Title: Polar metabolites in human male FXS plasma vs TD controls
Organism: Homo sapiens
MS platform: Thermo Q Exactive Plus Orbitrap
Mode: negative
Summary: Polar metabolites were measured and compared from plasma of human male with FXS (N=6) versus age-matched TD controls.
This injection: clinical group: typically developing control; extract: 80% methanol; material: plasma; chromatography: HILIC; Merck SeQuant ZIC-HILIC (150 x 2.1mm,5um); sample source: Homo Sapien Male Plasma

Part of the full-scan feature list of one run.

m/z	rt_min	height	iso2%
148.051	14.65	1.0e6	-
94.979	14.75	2.2e7	-
172.957	14.75	1.5e7	-
173.957	14.82	1.5e6	-
172.957	14.84	1.4e7	-
76.969	14.84	5.5e6	-
76.969	14.92	5.1e6	-
94.979	14.94	2.1e7	-
172.957	14.94	1.4e7	-
173.957	14.94	1.5e6	-
94.979	15.06	2.2e7	-
76.969	15.13	5.2e6	-
94.979	15.18	2.1e7	-
172.957	15.25	1.3e7	-
94.992	15.38	9.7e5	-
94.979	15.42	2.2e7	-
76.969	15.50	5.0e6	-
76.969	15.59	5.0e6	-
76.969	15.76	5.1e6	-
94.979	15.79	2.1e7	-
76.969	15.93	5.2e6	-
484.881	15.93	9.6e5	-
94.979	15.98	2.1e7	-
76.969	16.05	5.0e6	-
94.992	16.05	1.2e6	-
94.979	16.15	2.0e7	-
76.969	16.17	4.7e6	-
76.969	16.22	4.9e6	-
76.969	16.29	4.9e6	-
94.992	16.29	1.3e6	-
94.979	16.34	2.2e7	-
